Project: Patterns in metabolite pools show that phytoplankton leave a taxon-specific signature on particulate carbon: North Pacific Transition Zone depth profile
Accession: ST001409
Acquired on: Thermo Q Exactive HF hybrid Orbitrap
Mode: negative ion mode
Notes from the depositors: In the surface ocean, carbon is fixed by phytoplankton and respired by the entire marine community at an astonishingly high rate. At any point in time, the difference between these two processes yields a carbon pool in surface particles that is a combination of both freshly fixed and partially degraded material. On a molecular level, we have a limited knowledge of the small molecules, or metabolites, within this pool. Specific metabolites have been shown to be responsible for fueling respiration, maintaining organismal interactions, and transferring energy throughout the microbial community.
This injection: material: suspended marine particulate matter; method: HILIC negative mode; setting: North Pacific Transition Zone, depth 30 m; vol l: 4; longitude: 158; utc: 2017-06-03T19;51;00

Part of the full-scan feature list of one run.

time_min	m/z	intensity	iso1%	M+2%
9.17	86.024	1.4e5	-	-
9.18	95.979	1.4e5	-	-
9.18	102.055	1.4e5	-	-
9.20	61.003	2.5e5	-	-
9.20	282.085	1.8e5	-	-
9.20	88.003	1.4e5	-	-
9.20	235.912	1.1e5	-	-
9.21	171.847	5.9e5	-	-
9.21	100.039	9.4e4	-	-
9.21	169.098	8.1e4	-	-
9.23	311.698	2.9e5	-	-
9.23	302.007	1.6e5	-	-
9.24	129.091	1.7e5	-	-
9.24	98.024	1.4e5	-	-
9.26	313.696	2.9e5	-	-
9.26	61.009	1.7e5	-	-
9.29	60.870	6.4e5	-	-
9.29	315.694	1.4e5	-	-
9.30	258.783	6.4e5	-	-
9.30	116.934	5.8e5	-	-
9.30	151.025	4.4e5	-	-
9.30	260.781	3.7e5	-	-
9.30	256.785	3.4e5	-	-
9.30	60.957	3.2e5	-	-
9.30	90.970	2.6e5	-	-
9.30	232.951	1.2e5	-	-
9.33	61.027	3.4e5	-	-
9.33	85.028	1.7e5	-	-
9.33	60.974	1.7e5	-	-
9.33	377.143	1.4e5	-	-
9.35	339.905	4.2e5	-	-
9.35	60.957	2.9e5	-	-
9.35	101.023	1.8e5	-	-
9.35	266.741	1.4e5	-	-
9.35	157.015	9.2e4	-	-
9.36	107.035	6.2e5	-	-
9.36	115.076	5.2e5	-	-
9.36	132.056	4.5e5	-	-
9.36	268.740	1.7e5	-	-
9.36	159.066	1.6e5	-	-
